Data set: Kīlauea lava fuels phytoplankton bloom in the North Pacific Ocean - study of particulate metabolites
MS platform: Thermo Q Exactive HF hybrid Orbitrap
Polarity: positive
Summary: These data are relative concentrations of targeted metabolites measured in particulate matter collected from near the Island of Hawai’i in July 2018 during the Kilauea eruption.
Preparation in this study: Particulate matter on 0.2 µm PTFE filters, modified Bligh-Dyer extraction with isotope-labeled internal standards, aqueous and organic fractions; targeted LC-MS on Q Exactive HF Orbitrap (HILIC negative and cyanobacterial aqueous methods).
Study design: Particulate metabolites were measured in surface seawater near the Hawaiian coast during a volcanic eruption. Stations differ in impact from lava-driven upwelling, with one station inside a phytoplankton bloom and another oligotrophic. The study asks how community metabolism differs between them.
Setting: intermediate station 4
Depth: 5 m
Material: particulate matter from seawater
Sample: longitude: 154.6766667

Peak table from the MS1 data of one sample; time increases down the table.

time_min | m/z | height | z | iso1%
0.86 | 204.995 | 6.6e4 | - | -
0.86 | 405.978 | 1.0e5 | - | -
0.87 | 146.092 | 3.6e5 | - | -
0.87 | 284.870 | 2.3e5 | - | -
0.87 | 348.020 | 1.9e5 | - | -
0.87 | 196.097 | 1.7e5 | - | -
0.87 | 314.072 | 1.5e5 | - | -
0.87 | 237.919 | 9.6e4 | - | -
0.87 | 290.061 | 5.4e5 | - | -
0.87 | 205.089 | 3.4e5 | - | -
0.87 | 250.080 | 2.9e5 | - | -
0.87 | 228.098 | 2.9e5 | - | -
0.87 | 226.891 | 1.8e5 | - | -
0.87 | 127.076 | 1.7e5 | - | -
0.87 | 326.038 | 1.6e5 | - | -
0.87 | 352.845 | 1.6e5 | - | -
0.87 | 157.086 | 9.4e4 | - | -
0.87 | 144.934 | 9.1e4 | - | -
0.87 | 136.076 | 8.8e4 | - | -
0.88 | 125.079 | 4.5e5 | - | -
0.88 | 177.058 | 2.5e5 | - | -
0.88 | 262.888 | 2.5e5 | - | -
0.88 | 125.096 | 2.2e5 | - | -
0.88 | 97.084 | 2.1e5 | - | -
0.88 | 234.097 | 1.7e5 | - | -
0.88 | 141.091 | 1.6e5 | - | -
0.88 | 148.027 | 1.4e5 | - | -
0.88 | 170.078 | 1.2e5 | - | -
0.88 | 222.920 | 1.0e5 | - | -
0.88 | 127.112 | 8.4e4 | - | -
0.88 | 123.117 | 6.7e4 | - | -
0.88 | 228.134 | 5.5e5 | - | -
0.88 | 102.971 | 4.5e5 | - | -
0.88 | 332.075 | 4.1e5 | - | -
0.88 | 168.565 | 4.0e5 | - | -
0.88 | 613.160 | 3.4e5 | - | -
0.88 | 232.118 | 3.3e5 | - | -
0.88 | 194.089 | 3.0e5 | - | -
0.88 | 113.060 | 3.0e5 | - | -
0.88 | 851.264 | 2.5e5 | - | -
0.88 | 99.045 | 2.4e5 | - | -
0.88 | 208.634 | 2.3e5 | - | -
0.88 | 101.004 | 1.7e5 | - | -
0.88 | 143.045 | 1.7e5 | - | -
0.88 | 269.161 | 1.7e5 | - | -
0.88 | 129.091 | 1.7e5 | - | -
0.88 | 115.076 | 1.6e5 | - | -
0.88 | 120.981 | 1.5e5 | - | -
0.88 | 282.120 | 1.5e5 | - | -
0.88 | 99.081 | 1.5e5 | - | -
0.88 | 203.139 | 1.3e5 | - | -
0.89 | 172.133 | 8.0e5 | - | -
0.89 | 369.127 | 5.5e5 | - | -
0.89 | 97.076 | 5.0e5 | - | -
0.89 | 260.197 | 5.0e5 | - | -
0.89 | 348.070 | 4.0e5 | - | -
0.89 | 159.009 | 3.8e5 | - | -
0.89 | 491.224 | 3.3e5 | - | -
0.89 | 105.004 | 2.0e5 | - | -
0.89 | 97.065 | 1.8e5 | - | -
0.89 | 162.007 | 1.6e5 | - | -
0.89 | 219.134 | 1.5e5 | - | -
0.89 | 169.097 | 1.5e5 | - | -
0.89 | 125.060 | 1.4e5 | - | -
0.89 | 197.992 | 1.0e5 | - | -
0.89 | 130.050 | 9.2e5 | - | -
0.89 | 184.133 | 7.5e5 | - | -
0.89 | 182.118 | 6.9e5 | - | -
0.89 | 101.108 | 5.8e5 | - | -
0.89 | 373.098 | 4.7e5 | - | -
0.89 | 158.154 | 3.7e5 | - | -
0.89 | 196.144 | 3.3e5 | - | -
0.89 | 345.046 | 3.2e5 | - | -
0.89 | 206.076 | 3.1e5 | - | -
0.89 | 130.086 | 3.0e5 | - | -
0.89 | 173.100 | 2.6e5 | - | -
0.89 | 212.128 | 1.8e5 | - | -
0.89 | 507.156 | 1.7e5 | - | -
0.90 | 242.150 | 5.9e5 | - | -
0.90 | 210.124 | 4.8e5 | - | -
0.90 | 183.076 | 4.4e5 | - | -
0.90 | 489.191 | 3.6e5 | - | -
0.90 | 101.060 | 3.6e5 | - | -
0.90 | 210.062 | 3.2e5 | - | -
0.90 | 126.066 | 3.1e5 | - | -
0.90 | 229.155 | 2.9e5 | - | -
0.90 | 163.079 | 2.7e5 | - | -
0.90 | 180.136 | 2.7e5 | - | -
0.90 | 213.123 | 2.4e5 | - | -
0.90 | 406.153 | 2.3e5 | - | -
0.90 | 319.100 | 2.2e5 | - | -
0.90 | 216.123 | 1.1e5 | - | -
0.90 | 238.067 | 9.7e4 | - | -
0.90 | 157.122 | 9.3e4 | - | -
0.90 | 108.081 | 8.8e4 | - | -
0.90 | 232.060 | 9.0e5 | - | -
0.90 | 202.180 | 8.6e5 | - | -
0.90 | 209.044 | 7.1e5 | - | -
0.90 | 191.034 | 6.1e5 | - | -
0.90 | 250.600 | 5.4e5 | - | -
0.90 | 246.963 | 5.3e5 | - | -
0.90 | 244.014 | 5.0e5 | - | -
0.90 | 270.181 | 4.8e5 | - | -
0.90 | 127.033 | 4.1e5 | - | -
0.90 | 243.059 | 3.9e5 | - | -
0.90 | 308.954 | 3.6e5 | - | -
0.90 | 218.139 | 3.1e5 | - | -
0.90 | 224.982 | 2.6e5 | - | -
0.90 | 267.080 | 2.3e5 | - | -
0.90 | 137.059 | 2.3e5 | - | -
0.90 | 400.147 | 2.2e5 | - | -
0.90 | 330.936 | 2.1e5 | - | -
0.90 | 159.065 | 2.0e5 | - | -
0.90 | 220.043 | 2.0e5 | - | -
0.90 | 246.011 | 1.9e5 | - | -
0.90 | 283.058 | 1.9e5 | - | -
0.90 | 289.062 | 1.8e5 | - | -
0.90 | 116.053 | 1.7e5 | - | -
0.90 | 500.193 | 1.6e5 | - | -
0.90 | 254.042 | 1.6e5 | - | -
0.90 | 286.972 | 1.6e5 | - | -
0.90 | 228.993 | 1.6e5 | - | -
0.90 | 125.552 | 1.5e5 | - | -
0.90 | 241.029 | 1.5e5 | - | -
0.90 | 304.922 | 1.4e5 | - | -
0.90 | 185.049 | 1.4e5 | - | -
0.90 | 248.961 | 1.4e5 | - | -
0.90 | 260.946 | 1.3e5 | - | -
0.90 | 282.928 | 1.3e5 | - | -
0.90 | 259.991 | 1.3e5 | - | -
0.90 | 262.943 | 1.2e5 | - | -
0.90 | 114.045 | 1.2e5 | - | -
0.90 | 188.052 | 1.1e5 | - | -
0.90 | 122.033 | 1.1e5 | - | -
0.90 | 284.925 | 1.1e5 | - | -
0.90 | 354.947 | 9.2e4 | - | -
0.91 | 162.998 | 4.4e5 | - | -
0.91 | 184.980 | 4.3e5 | - | -
0.91 | 198.007 | 3.1e5 | - | -
0.91 | 230.139 | 3.1e5 | - | -
0.91 | 200.040 | 3.0e5 | - | -
0.91 | 223.056 | 2.8e5 | - | -
0.91 | 233.149 | 2.7e5 | - | -
0.91 | 179.016 | 2.5e5 | - | -
0.91 | 228.035 | 2.4e5 | - | -
0.91 | 246.145 | 2.2e5 | - | -
0.91 | 306.004 | 1.9e5 | - | -
0.91 | 205.019 | 1.9e5 | - | -
0.91 | 187.009 | 1.8e5 | - | -
0.91 | 222.112 | 1.6e5 | - | -
0.91 | 180.070 | 1.5e5 | - | -
0.91 | 362.229 | 1.2e5 | - | -
0.91 | 231.026 | 1.1e5 | - | -
0.91 | 197.027 | 1.1e5 | - | -
0.91 | 208.065 | 1.1e5 | - | -
0.91 | 107.086 | 1.0e5 | - | -
0.91 | 304.929 | 9.3e4 | - | -
0.91 | 171.063 | 9.0e4 | - | -
0.91 | 190.013 | 7.9e5 | 1 | 22
0.91 | 182.030 | 2.4e5 | - | -
0.91 | 175.036 | 2.0e5 | - | -
0.91 | 186.098 | 1.7e5 | - | -
0.91 | 364.117 | 1.3e5 | - | -
0.91 | 239.034 | 1.3e5 | - | -
0.91 | 140.034 | 1.3e5 | - | -
0.91 | 143.069 | 1.3e5 | - | -
0.91 | 242.938 | 1.1e5 | - | -
0.91 | 111.044 | 1.1e5 | - | -
0.91 | 140.068 | 1.1e5 | - | -
0.91 | 185.042 | 1.1e5 | - | -
0.92 | 212.139 | 7.6e5 | - | -
0.92 | 153.041 | 7.1e5 | - | -
0.92 | 212.074 | 6.7e5 | - | -
0.92 | 278.037 | 6.6e5 | - | -
0.92 | 270.958 | 6.2e5 | - | -
0.92 | 352.160 | 5.9e5 | - | -
0.92 | 196.154 | 5.8e5 | - | -
0.92 | 168.123 | 4.8e5 | - | -
0.92 | 212.999 | 4.6e5 | - | -
0.92 | 309.035 | 4.4e5 | - | -
0.92 | 294.014 | 4.2e5 | - | -
0.92 | 120.024 | 4.1e5 | - | -
0.92 | 135.030 | 4.1e5 | - | -
0.92 | 260.160 | 4.0e5 | - | -
0.92 | 195.113 | 3.6e5 | - | -
0.92 | 260.113 | 3.0e5 | - | -
0.92 | 303.106 | 3.0e5 | - | -
0.92 | 319.064 | 2.9e5 | - | -
0.92 | 187.058 | 2.8e5 | - | -
0.92 | 248.976 | 2.7e5 | - | -
0.92 | 165.535 | 2.4e5 | - | -
0.92 | 296.048 | 2.4e5 | - | -
0.92 | 310.967 | 2.2e5 | - | -
0.92 | 220.031 | 2.1e5 | - | -
0.92 | 197.115 | 2.1e5 | - | -
0.92 | 272.955 | 1.9e5 | - | -
0.92 | 250.111 | 1.9e5 | - | -
0.92 | 236.009 | 1.9e5 | - | -
0.92 | 110.035 | 1.8e5 | - | -
0.92 | 311.032 | 1.6e5 | - | -
